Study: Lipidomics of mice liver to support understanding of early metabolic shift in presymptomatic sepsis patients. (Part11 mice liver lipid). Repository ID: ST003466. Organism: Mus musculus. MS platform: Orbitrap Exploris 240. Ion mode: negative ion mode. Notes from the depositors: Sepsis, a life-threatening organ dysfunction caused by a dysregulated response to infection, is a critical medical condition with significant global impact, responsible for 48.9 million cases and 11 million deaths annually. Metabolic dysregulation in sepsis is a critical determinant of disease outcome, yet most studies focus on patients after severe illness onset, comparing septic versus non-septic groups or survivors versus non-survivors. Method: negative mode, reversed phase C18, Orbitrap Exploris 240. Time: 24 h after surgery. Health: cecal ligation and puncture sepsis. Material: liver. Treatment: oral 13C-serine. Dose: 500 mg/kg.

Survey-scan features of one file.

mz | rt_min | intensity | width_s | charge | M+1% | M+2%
299.002 | 14.09 | 2.3e5 | 10 | - | - | -
493.242 | 14.09 | 2.3e5 | 12 | - | - | -
668.575 | 14.11 | 7.2e5 | 4 | 1 | 59 | 40
695.594 | 14.11 | 3.2e5 | 4 | 1 | 56 | -
210.950 | 14.11 | 2.4e5 | 12 | - | - | -
937.110 | 14.11 | 1.9e5 | 6 | 1 | 46 | -
746.591 | 14.11 | 1.8e5 | 4 | 1 | 50 | -
1153.188 | 14.12 | 1.1e6 | 5 | 1 | 81 | 64
1120.208 | 14.12 | 9.4e5 | 5 | 1 | 42 | 17
1151.190 | 14.12 | 9.3e5 | 5 | 1 | 86 | -
1098.202 | 14.12 | 7.4e5 | 6 | - | - | -
1097.205 | 14.12 | 6.1e5 | 13 | - | - | -
1185.176 | 14.12 | 3.7e5 | 5 | 1 | 105 | 93
1181.207 | 14.12 | 2.0e5 | 3 | - | - | -
935.111 | 14.12 | 2.0e5 | 10 | - | - | -
1174.196 | 14.12 | 1.8e5 | 3 | - | - | -
1225.222 | 14.12 | 1.4e5 | 4 | 1 | 96 | 80
1229.205 | 14.13 | 7.9e5 | 5 | 1 | 94 | 99
652.588 | 14.13 | 6.5e5 | 4 | 1 | 49 | 20
1139.242 | 14.13 | 5.3e5 | 4 | 1 | 94 | 95
642.560 | 14.13 | 2.9e5 | 4 | 1 | 56 | 34
1374.173 | 14.13 | 1.3e5 | 8 | - | - | -
842.672 | 14.14 | 2.9e5 | 5 | 1 | 59 | -
1421.178 | 14.14 | 1.8e5 | 7 | - | - | -
1214.127 | 14.14 | 1.8e5 | 5 | - | - | -
1204.098 | 14.14 | 1.3e5 | 4 | - | - | -
1345.160 | 14.15 | 2.6e5 | 9 | - | - | -
1372.174 | 14.15 | 2.5e5 | 7 | - | - | -
1364.205 | 14.15 | 1.8e5 | 4 | 1 | 84 | -
1344.161 | 14.15 | 1.7e5 | 6 | - | - | -
1361.209 | 14.15 | 1.5e5 | 5 | - | - | -
1366.177 | 14.15 | 1.4e5 | 3 | - | - | -
1306.210 | 14.15 | 1.3e5 | 12 | - | - | -
389.076 | 14.15 | 1.2e5 | 3 | - | - | -
1243.237 | 14.16 | 5.9e5 | 3 | 1 | 84 | 56
1241.235 | 14.16 | 3.7e5 | 3 | 1 | 105 | -
995.077 | 14.16 | 2.5e5 | 5 | 1 | 92 | 103
1286.195 | 14.16 | 1.5e5 | 3 | 1 | 89 | -
1402.184 | 14.17 | 5.6e5 | 6 | - | - | -
521.083 | 14.17 | 5.4e5 | 3 | 1 | 38 | 29
1313.200 | 14.17 | 1.9e5 | 6 | - | - | -
1101.192 | 14.18 | 3.9e5 | 9 | 1 | 74 | 46
1410.213 | 14.18 | 3.0e5 | 8 | 1 | 138 | -
875.145 | 14.18 | 2.9e5 | 12 | - | - | -
1145.206 | 14.18 | 2.5e5 | 5 | - | - | -
1143.204 | 14.18 | 2.1e5 | 6 | 1 | 96 | -
1163.163 | 14.18 | 1.6e5 | 7 | - | - | -
1071.168 | 14.18 | 1.3e5 | 5 | - | - | -
1190.237 | 14.19 | 9.3e5 | 5 | 1 | 87 | 66
1265.228 | 14.19 | 6.5e5 | 10 | 1 | 121 | -
1353.191 | 14.19 | 5.3e5 | 15 | 1 | 132 | -
1145.096 | 14.19 | 5.0e5 | 7 | 1 | 81 | 89
508.876 | 14.19 | 3.5e5 | 9 | - | - | -
1058.246 | 14.19 | 2.9e5 | 3 | - | - | -
1010.133 | 14.19 | 2.9e5 | 4 | 1 | 50 | -
951.234 | 14.19 | 2.9e5 | 5 | - | - | -
1427.114 | 14.19 | 2.5e5 | 10 | 1 | 106 | -
595.100 | 14.19 | 2.4e5 | 7 | - | - | -
254.917 | 14.19 | 1.7e5 | 14 | - | - | -
1359.187 | 14.19 | 1.4e5 | 16 | - | - | -
1026.251 | 14.20 | 1.0e6 | 3 | 1 | 77 | 52
1025.249 | 14.20 | 9.0e5 | 3 | - | - | -
298.046 | 14.20 | 8.2e5 | 3 | - | - | -
1347.325 | 14.20 | 7.1e5 | 5 | - | - | -
1100.272 | 14.20 | 6.5e5 | 3 | 1 | 93 | 49
678.604 | 14.20 | 6.3e5 | 4 | 1 | 54 | -
299.044 | 14.20 | 6.2e5 | 3 | - | - | -
1322.535 | 14.20 | 6.0e5 | 3 | 1 | 112 | 81
203.074 | 14.20 | 5.4e5 | 4 | - | - | -
789.144 | 14.20 | 4.8e5 | 4 | 1 | 73 | 62
201.071 | 14.20 | 4.3e5 | 3 | - | - | -
1099.273 | 14.20 | 4.3e5 | 5 | - | - | -
1322.119 | 14.20 | 4.0e5 | 3 | - | - | -
1413.157 | 14.20 | 3.3e5 | 6 | - | - | -
952.234 | 14.20 | 3.1e5 | 3 | - | - | -
576.863 | 14.20 | 3.0e5 | 12 | - | - | -
876.146 | 14.20 | 3.0e5 | 4 | - | - | -
1477.122 | 14.20 | 2.3e5 | 5 | - | - | -
1355.302 | 14.20 | 2.2e5 | 7 | - | - | -
436.877 | 14.20 | 2.1e5 | 64 | - | - | -
227.493 | 14.20 | 2.0e5 | 3 | - | - | -
424.910 | 14.20 | 1.9e5 | 5 | - | - | -
1329.211 | 14.20 | 1.7e5 | 5 | - | - | -
803.197 | 14.20 | 1.6e5 | 4 | - | - | -
712.838 | 14.20 | 1.6e5 | 5 | - | - | -
339.200 | 14.20 | 1.6e5 | 24 | - | - | -
370.886 | 14.20 | 1.3e5 | 18 | - | - | -
1348.325 | 14.21 | 1.1e6 | 3 | 1 | 110 | 72
203.087 | 14.21 | 8.8e5 | 4 | - | - | -
1334.303 | 14.21 | 7.0e5 | 3 | 1 | 117 | -
1415.150 | 14.21 | 6.9e5 | 5 | 1 | 54 | 49
1369.153 | 14.21 | 5.4e5 | 26 | - | - | -
445.084 | 14.21 | 5.2e5 | 3 | - | - | -
995.664 | 14.21 | 4.3e5 | 5 | 1 | 51 | -
1429.117 | 14.21 | 4.2e5 | 9 | 1 | 77 | 54
1435.312 | 14.21 | 4.1e5 | 5 | 1 | 105 | 101
1130.264 | 14.21 | 3.4e5 | 5 | 1 | 86 | 66
1356.300 | 14.21 | 3.3e5 | 3 | - | - | -
1441.282 | 14.21 | 2.1e5 | 5 | 1 | 108 | -
849.662 | 14.21 | 2.1e5 | 4 | - | - | -
1433.317 | 14.21 | 2.1e5 | 3 | 1 | 88 | -
1420.242 | 14.21 | 2.0e5 | 5 | - | - | -
729.176 | 14.21 | 2.0e5 | 4 | - | - | -
805.104 | 14.21 | 2.0e5 | 10 | - | - | -
1474.124 | 14.21 | 1.9e5 | 5 | 1 | 118 | -
1315.198 | 14.21 | 1.8e5 | 5 | - | - | -
1039.217 | 14.21 | 1.7e5 | 8 | 1 | 103 | -
1463.211 | 14.21 | 1.6e5 | 43 | - | - | -
671.099 | 14.21 | 1.4e5 | 6 | - | - | -
421.226 | 14.21 | 1.2e5 | 33 | - | - | -
927.677 | 14.22 | 8.8e5 | 5 | 1 | 48 | 17
461.116 | 14.22 | 4.2e5 | 4 | 1 | 37 | 29
1129.264 | 14.22 | 2.5e5 | 6 | - | - | -
989.649 | 14.22 | 2.2e5 | 3 | - | - | -
1375.252 | 14.22 | 1.9e5 | 10 | - | - | -
917.649 | 14.22 | 1.8e5 | 5 | - | - | -
1270.231 | 14.22 | 1.8e5 | 6 | - | - | -
727.107 | 14.22 | 1.5e5 | 6 | - | - | -
1212.258 | 14.22 | 1.3e5 | 9 | - | - | -
1413.213 | 14.25 | 1.7e5 | 3 | - | - | -
491.359 | 14.25 | 1.5e5 | 13 | - | - | -
685.544 | 14.26 | 2.4e5 | 3 | 1 | 49 | -
1444.267 | 14.26 | 1.9e5 | 8 | - | - | -
1245.245 | 14.26 | 1.7e5 | 5 | 1 | 55 | -
1362.210 | 14.27 | 4.5e5 | 11 | 1 | 96 | -
1445.248 | 14.27 | 2.2e5 | 6 | 1 | 86 | -
1365.205 | 14.27 | 2.2e5 | 12 | 1 | 59 | -
256.955 | 14.27 | 2.1e5 | 12 | - | - | -
1426.181 | 14.27 | 1.4e5 | 8 | - | - | -
1325.205 | 14.27 | 1.2e5 | 3 | - | - | -
893.155 | 14.28 | 4.2e5 | 7 | 1 | 87 | 66
803.105 | 14.28 | 1.9e5 | 7 | - | - | -
1288.188 | 14.28 | 1.6e5 | 5 | - | - | -
1145.205 | 14.29 | 2.1e5 | 3 | 1 | 58 | 46
1483.142 | 14.29 | 2.0e5 | 10 | 1 | 65 | 61
1144.208 | 14.29 | 1.7e5 | 5 | - | - | -
1481.143 | 14.29 | 1.4e5 | 9 | 1 | 93 | -
1187.327 | 14.30 | 1.6e5 | 3 | 1 | 58 | -
1185.326 | 14.30 | 1.4e5 | 3 | 1 | 91 | -
1326.193 | 14.30 | 1.3e5 | 9 | 1 | 96 | -
1276.216 | 14.32 | 2.0e5 | 4 | 1 | 74 | 79
1270.176 | 14.32 | 1.9e5 | 3 | 1 | 55 | -
1307.276 | 14.33 | 3.4e5 | 5 | 1 | 126 | -
210.950 | 14.33 | 2.2e5 | 11 | - | - | -
1378.252 | 14.34 | 1.4e5 | 10 | - | - | -
1343.162 | 14.36 | 2.6e5 | 11 | 1 | 104 | -
781.508 | 14.36 | 2.4e5 | 4 | 1 | 67 | 59
346.018 | 14.36 | 1.3e5 | 8 | - | - | -
806.596 | 14.37 | 5.7e5 | 5 | 1 | 77 | 29
762.581 | 14.37 | 3.2e5 | 4 | 1 | 64 | 36
771.478 | 14.37 | 2.8e5 | 3 | 1 | 52 | 80
1330.211 | 14.37 | 2.0e5 | 3 | - | - | -
341.049 | 14.37 | 1.6e5 | 11 | - | - | -
1366.175 | 14.37 | 1.4e5 | 4 | - | - | -
718.616 | 14.37 | 1.4e5 | 4 | 1 | 62 | -
791.537 | 14.37 | 1.4e5 | 5 | - | - | -
1421.177 | 14.38 | 4.5e5 | 7 | 1 | 118 | -
1370.158 | 14.38 | 4.4e5 | 24 | 1 | 72 | 64
1414.155 | 14.38 | 3.2e5 | 15 | - | - | -
1331.215 | 14.38 | 2.9e5 | 3 | 1 | 101 | 55
299.002 | 14.38 | 2.2e5 | 11 | - | - | -
1434.214 | 14.38 | 1.3e5 | 7 | - | - | -
646.612 | 14.38 | 1.3e5 | 4 | - | - | -
734.591 | 14.39 | 6.1e5 | 4 | 1 | 61 | 23
1345.161 | 14.39 | 4.0e5 | 12 | 1 | 92 | 68
1461.204 | 14.39 | 3.6e5 | 43 | 1 | 62 | -
493.242 | 14.39 | 2.7e5 | 11 | 1 | 30 | -
1306.209 | 14.39 | 2.0e5 | 6 | - | - | -
1427.135 | 14.39 | 1.4e5 | 5 | - | - | -
856.688 | 14.40 | 3.8e5 | 4 | 1 | 62 | 30
679.582 | 14.40 | 3.5e5 | 3 | 1 | 56 | -
1436.213 | 14.40 | 1.8e5 | 29 | - | - | -
1373.164 | 14.40 | 1.7e5 | 14 | - | - | -
1453.256 | 14.40 | 1.7e5 | 5 | 1 | 92 | -
780.581 | 14.40 | 1.5e5 | 3 | - | - | -
846.660 | 14.40 | 1.5e5 | 4 | - | - | -
781.583 | 14.40 | 1.3e5 | 3 | - | - | -
1225.226 | 14.41 | 3.1e5 | 5 | 1 | 75 | 71
1303.239 | 14.42 | 3.1e5 | 7 | 1 | 75 | 66
1476.211 | 14.42 | 2.9e5 | 7 | 1 | 92 | -
1301.244 | 14.42 | 2.3e5 | 5 | 1 | 101 | -
1485.234 | 14.42 | 2.0e5 | 7 | - | - | -
1487.230 | 14.42 | 2.0e5 | 6 | - | - | -
1223.226 | 14.42 | 1.9e5 | 6 | 1 | 97 | -
1475.212 | 14.42 | 1.8e5 | 7 | - | - | -
1187.252 | 14.43 | 8.9e5 | 4 | 1 | 109 | -
1097.200 | 14.43 | 8.7e5 | 5 | 1 | 103 | 106
378.918 | 14.43 | 7.5e5 | 92 | - | - | -
1444.239 | 14.43 | 1.5e5 | 12 | 1 | 119 | -
240.059 | 14.44 | 1.2e6 | 4 | 1 | 9 | -
1307.186 | 14.44 | 1.0e6 | 26 | - | - | -
965.194 | 14.44 | 5.8e5 | 5 | - | - | -
1421.346 | 14.44 | 5.5e5 | 4 | - | - | -
1368.154 | 14.44 | 5.4e5 | 33 | - | - | -
203.087 | 14.44 | 5.0e5 | 5 | - | - | -
1173.289 | 14.44 | 3.7e5 | 3 | 1 | 97 | 109
582.880 | 14.44 | 3.3e5 | 65 | - | - | -
288.936 | 14.44 | 2.9e5 | 40 | - | - | -
1313.192 | 14.44 | 2.6e5 | 14 | - | - | -
744.140 | 14.44 | 2.5e5 | 8 | - | - | -
299.044 | 14.44 | 2.5e5 | 4 | - | - | -
875.145 | 14.44 | 2.3e5 | 5 | 1 | 89 | 79
877.216 | 14.44 | 2.0e5 | 3 | 1 | 65 | 92
300.902 | 14.44 | 2.0e5 | 86 | - | - | -
1026.254 | 14.44 | 1.9e5 | 4 | 1 | 93 | -
232.915 | 14.44 | 1.7e5 | 57 | - | - | -
1264.140 | 14.44 | 1.5e5 | 7 | 1 | 86 | 81
1404.233 | 14.44 | 1.3e5 | 6 | - | - | -
241.056 | 14.45 | 1.1e6 | 3 | - | - | -
387.097 | 14.45 | 8.9e5 | 3 | 1 | 33 | 20
1422.343 | 14.45 | 8.3e5 | 4 | 1 | 106 | 75
310.931 | 14.45 | 7.3e5 | 70 | - | - | -
1099.273 | 14.45 | 6.9e5 | 3 | 1 | 89 | 96
1408.323 | 14.45 | 6.1e5 | 4 | 1 | 126 | -
966.195 | 14.45 | 6.0e5 | 5 | 1 | 84 | 57
1357.190 | 14.45 | 5.4e5 | 5 | 1 | 59 | -
298.047 | 14.45 | 5.3e5 | 3 | - | - | -
1222.132 | 14.45 | 5.3e5 | 16 | 1 | 53 | 24
1458.204 | 14.45 | 5.0e5 | 31 | 1 | 106 | 94
446.906 | 14.45 | 4.7e5 | 78 | - | - | -
1457.203 | 14.45 | 3.4e5 | 44 | - | - | -
1282.098 | 14.45 | 2.8e5 | 3 | 1 | 30 | -
1398.570 | 14.45 | 2.5e5 | 3 | - | - | -
203.074 | 14.45 | 2.4e5 | 5 | - | - | -
1342.261 | 14.45 | 2.1e5 | 8 | 1 | 63 | -
572.852 | 14.45 | 2.0e5 | 8 | - | - | -
1431.326 | 14.45 | 1.9e5 | 3 | 1 | 108 | -
1349.155 | 14.45 | 1.9e5 | 11 | - | - | -
1254.216 | 14.45 | 1.8e5 | 16 | - | - | -
803.197 | 14.45 | 1.8e5 | 4 | 1 | 80 | -
1025.252 | 14.45 | 1.8e5 | 3 | - | - | -
1384.275 | 14.45 | 1.6e5 | 3 | - | - | -
718.854 | 14.45 | 1.6e5 | 13 | - | - | -
1233.256 | 14.46 | 7.0e5 | 5 | 1 | 95 | 103
201.071 | 14.46 | 2.1e5 | 5 | - | - | -
1452.267 | 14.46 | 1.6e5 | 9 | - | - | -
1427.117 | 14.46 | 1.4e5 | 4 | - | - | -
1486.231 | 14.48 | 2.3e5 | 7 | - | - | -
1484.234 | 14.48 | 1.4e5 | 6 | - | - | -
1478.202 | 14.49 | 2.3e5 | 7 | 1 | 58 | -
1474.209 | 14.49 | 1.3e5 | 3 | - | - | -
1285.194 | 14.54 | 6.5e5 | 10 | 1 | 82 | 63
1361.210 | 14.54 | 4.2e5 | 11 | 1 | 114 | -
1283.194 | 14.54 | 3.8e5 | 10 | 1 | 117 | -
256.955 | 14.54 | 2.1e5 | 10 | - | - | -
1312.195 | 14.55 | 5.2e5 | 29 | 1 | 50 | 37
493.242 | 14.55 | 2.8e5 | 9 | 1 | 26 | -
299.002 | 14.55 | 1.9e5 | 10 | - | - | -
1306.206 | 14.55 | 1.7e5 | 9 | - | - | -
1453.263 | 14.55 | 1.6e5 | 11 | - | - | -
684.606 | 14.55 | 1.4e5 | 3 | - | - | -
694.635 | 14.56 | 3.6e5 | 4 | 1 | 59 | 54
1235.149 | 14.56 | 2.4e5 | 4 | - | - | -
1089.126 | 14.56 | 1.7e5 | 6 | - | - | -
1234.257 | 14.57 | 1.2e6 | 5 | 1 | 109 | 78
1115.212 | 14.57 | 1.8e5 | 8 | - | - | -
1352.229 | 14.57 | 1.4e5 | 4 | - | - | -
1331.306 | 14.58 | 1.2e6 | 5 | 1 | 109 | -
1233.257 | 14.58 | 9.2e5 | 5 | - | - | -
1260.345 | 14.58 | 1.3e5 | 3 | 1 | 67 | 54
1098.202 | 14.60 | 6.1e5 | 7 | 1 | 90 | 67
1381.302 | 14.60 | 2.4e5 | 5 | - | - | -
1116.212 | 14.60 | 2.2e5 | 5 | 1 | 75 | 69
1343.188 | 14.60 | 1.8e5 | 4 | 1 | 99 | -
1097.202 | 14.61 | 5.5e5 | 7 | - | - | -
1382.298 | 14.61 | 3.5e5 | 3 | 1 | 102 | 92
1302.245 | 14.61 | 3.0e5 | 7 | 1 | 115 | 75
1025.162 | 14.61 | 2.8e5 | 8 | 1 | 96 | 89
1223.228 | 14.61 | 2.3e5 | 6 | - | - | -
1224.228 | 14.62 | 2.9e5 | 6 | 1 | 110 | 97
706.636 | 14.62 | 1.5e5 | 5 | 1 | 55 | -
697.610 | 14.64 | 3.0e5 | 4 | 1 | 45 | -
670.591 | 14.65 | 5.9e5 | 4 | 1 | 45 | 38
1293.225 | 14.66 | 8.2e5 | 4 | 1 | 121 | -
560.886 | 14.66 | 1.2e5 | 6 | - | - | -
240.059 | 14.67 | 7.4e5 | 3 | 1 | 11 | -
241.056 | 14.67 | 5.9e5 | 4 | - | - | -
1173.289 | 14.67 | 5.3e5 | 3 | 1 | 111 | 101
1482.343 | 14.67 | 3.7e5 | 4 | 1 | 144 | -
1495.361 | 14.67 | 3.5e5 | 4 | 1 | 87 | 77
387.097 | 14.67 | 3.0e5 | 3 | 1 | 26 | -
1471.611 | 14.67 | 2.5e5 | 3 | - | - | -
299.044 | 14.67 | 2.4e5 | 3 | - | - | -
368.889 | 14.67 | 2.4e5 | 171 | - | - | -
1101.273 | 14.67 | 2.4e5 | 3 | 1 | 53 | -
650.868 | 14.67 | 2.3e5 | 23 | - | - | -
951.235 | 14.67 | 2.3e5 | 3 | 1 | 76 | 66
1249.306 | 14.67 | 2.1e5 | 3 | 1 | 88 | -
1100.273 | 14.67 | 1.8e5 | 3 | - | - | -
1470.125 | 14.67 | 1.8e5 | 3 | 1 | 122 | -
1247.307 | 14.67 | 1.7e5 | 3 | 1 | 84 | -
877.215 | 14.67 | 1.6e5 | 3 | - | - | -
1099.273 | 14.67 | 1.6e5 | 3 | - | - | -
876.146 | 14.67 | 1.6e5 | 4 | 1 | 80 | -
1381.221 | 14.67 | 1.6e5 | 8 | 1 | 59 | -
201.071 | 14.67 | 1.6e5 | 5 | - | - | -
492.899 | 14.67 | 1.3e5 | 5 | - | - | -
1397.237 | 14.68 | 1.1e6 | 10 | 1 | 127 | -
203.087 | 14.68 | 4.0e5 | 4 | - | - | -
298.046 | 14.68 | 3.2e5 | 4 | - | - | -
1312.183 | 14.68 | 2.9e5 | 3 | - | - | -
878.216 | 14.68 | 2.0e5 | 3 | 1 | 35 | -
1235.151 | 14.68 | 1.9e5 | 4 | 1 | 96 | -
1238.146 | 14.68 | 1.6e5 | 4 | - | - | -
1343.263 | 14.68 | 1.5e5 | 5 | - | - | -
640.839 | 14.68 | 1.5e5 | 37 | - | - | -
1223.134 | 14.68 | 1.4e5 | 5 | - | - | -
604.872 | 14.68 | 1.4e5 | 5 | - | - | -
322.904 | 14.68 | 1.3e5 | 8 | - | - | -
743.139 | 14.69 | 7.7e5 | 6 | 1 | 68 | 57
514.893 | 14.69 | 4.2e5 | 67 | - | - | -
259.934 | 14.70 | 1.3e5 | 50 | - | - | -
1287.280 | 14.74 | 1.4e5 | 3 | 1 | 109 | 103
1499.159 | 14.74 | 1.4e5 | 17 | - | - | -
1454.261 | 14.74 | 1.3e5 | 7 | 1 | 60 | -
1433.211 | 14.75 | 1.2e5 | 21 | 1 | 110 | -
1435.211 | 14.76 | 2.0e5 | 17 | - | - | -
1437.211 | 14.76 | 1.6e5 | 10 | 1 | 78 | -
341.049 | 14.77 | 1.8e5 | 9 | - | - | -
713.575 | 14.77 | 1.6e5 | 4 | 1 | 34 | -
493.242 | 14.78 | 2.3e5 | 8 | 1 | 27 | -
210.950 | 14.78 | 2.1e5 | 9 | - | - | -
299.002 | 14.79 | 2.1e5 | 9 | - | - | -
1173.289 | 14.79 | 1.4e5 | 5 | - | - | -
256.955 | 14.80 | 2.0e5 | 9 | - | - | -
1174.291 | 14.80 | 1.7e5 | 4 | - | - | -
1301.245 | 14.81 | 2.9e5 | 10 | 1 | 117 | -
1223.227 | 14.81 | 2.4e5 | 6 | 1 | 118 | -
1246.233 | 14.81 | 1.3e5 | 4 | - | - | -
1312.207 | 14.82 | 2.2e5 | 12 | 1 | 79 | 43
1416.225 | 14.82 | 1.7e5 | 3 | - | - | -
1405.327 | 14.84 | 6.4e5 | 3 | 1 | 130 | -
1097.201 | 14.84 | 5.6e5 | 6 | 1 | 98 | 106
1288.194 | 14.84 | 1.7e5 | 5 | - | - | -
875.145 | 14.84 | 1.4e5 | 6 | - | - | -
1418.218 | 14.84 | 1.3e5 | 3 | 1 | 83 | -
1176.180 | 14.85 | 2.8e5 | 7 | - | - | -
1370.150 | 14.85 | 2.8e5 | 5 | 1 | 66 | 36
1367.145 | 14.85 | 2.3e5 | 6 | - | - | -
1178.176 | 14.85 | 2.1e5 | 7 | 1 | 66 | -
803.105 | 14.85 | 1.4e5 | 7 | 1 | 72 | 65
1455.318 | 14.85 | 1.3e5 | 3 | 1 | 139 | -
876.145 | 14.85 | 1.3e5 | 6 | - | - | -
1441.191 | 14.86 | 3.9e5 | 21 | 1 | 82 | 58
1085.128 | 14.86 | 2.7e5 | 7 | 1 | 107 | -
1027.161 | 14.86 | 2.2e5 | 7 | - | - | -
1088.128 | 14.86 | 2.1e5 | 6 | 1 | 56 | 35
297.047 | 14.88 | 1.1e6 | 4 | - | - | -
224.027 | 14.88 | 1.0e6 | 4 | 1 | 8 | 5
225.025 | 14.88 | 7.3e5 | 4 | - | - | -
240.059 | 14.88 | 2.9e5 | 4 | - | - | -
298.047 | 14.88 | 2.4e5 | 4 | - | - | -
241.057 | 14.88 | 2.3e5 | 4 | - | - | -
1249.306 | 14.88 | 1.7e5 | 3 | 1 | 57 | -
299.044 | 14.88 | 1.6e5 | 3 | - | - | -
1490.284 | 14.88 | 1.4e5 | 6 | 1 | 70 | -
1247.307 | 14.88 | 1.4e5 | 3 | - | - | -
1323.327 | 14.88 | 1.3e5 | 4 | 1 | 56 | 50
951.233 | 14.88 | 1.3e5 | 4 | 1 | 83 | 80
1337.269 | 14.89 | 6.3e5 | 15 | 1 | 121 | -
684.606 | 14.90 | 8.8e5 | 4 | 1 | 50 | 42
1439.194 | 14.90 | 2.4e5 | 22 | 1 | 134 | -
711.626 | 14.91 | 3.4e5 | 5 | 1 | 59 | 30
762.622 | 14.91 | 1.5e5 | 5 | 1 | 51 | -
341.049 | 14.95 | 1.8e5 | 9 | - | - | -
493.242 | 14.96 | 2.2e5 | 8 | - | - | -
210.950 | 14.96 | 1.9e5 | 9 | - | - | -
461.116 | 14.97 | 1.2e5 | 6 | 1 | 43 | 31
743.139 | 15.06 | 4.5e5 | 8 | 1 | 68 | 50
1479.345 | 15.06 | 1.4e5 | 6 | 1 | 113 | -
313.078 | 15.07 | 1.0e6 | 4 | 1 | 19 | 11
224.027 | 15.07 | 6.6e5 | 3 | 1 | 10 | -
297.047 | 15.07 | 6.2e5 | 4 | - | - | -
225.025 | 15.07 | 4.7e5 | 4 | - | - | -
240.058 | 15.07 | 1.6e5 | 4 | - | - | -
1277.301 | 15.07 | 1.5e5 | 11 | 1 | 112 | -
241.056 | 15.07 | 1.4e5 | 4 | - | - | -
1489.287 | 15.07 | 1.4e5 | 12 | 1 | 75 | -
1421.949 | 15.17 | 4.7e5 | 5 | 1 | 87 | 41
1443.932 | 15.17 | 1.7e5 | 5 | 1 | 84 | 55
341.049 | 15.17 | 1.6e5 | 8 | - | - | -
493.242 | 15.19 | 2.8e5 | 7 | 1 | 26 | -
1469.947 | 15.21 | 7.3e5 | 4 | 1 | 83 | 43
239.060 | 15.25 | 9.4e5 | 4 | - | - | -
313.078 | 15.25 | 5.5e5 | 4 | 1 | 21 | 15
224.027 | 15.25 | 4.5e5 | 4 | 1 | 11 | -
297.047 | 15.25 | 3.6e5 | 4 | - | - | -
225.025 | 15.25 | 3.0e5 | 4 | - | - | -
1473.980 | 15.27 | 2.2e5 | 5 | 1 | 81 | 44
1423.964 | 15.40 | 2.0e5 | 5 | 1 | 82 | 33
239.060 | 15.41 | 5.3e5 | 4 | - | - | -
313.078 | 15.41 | 3.7e5 | 4 | 1 | 22 | 14
297.047 | 15.41 | 2.3e5 | 4 | - | - | -
224.027 | 15.41 | 2.3e5 | 4 | - | - | -
225.025 | 15.41 | 1.6e5 | 4 | - | - | -
1449.981 | 15.43 | 8.6e5 | 5 | 1 | 90 | 47
1471.962 | 15.43 | 2.8e5 | 5 | 1 | 92 | 50
341.049 | 15.53 | 1.4e5 | 9 | 1 | 13 | -
223.028 | 15.57 | 1.0e6 | 4 | - | - | -
239.060 | 15.57 | 3.2e5 | 5 | - | - | -
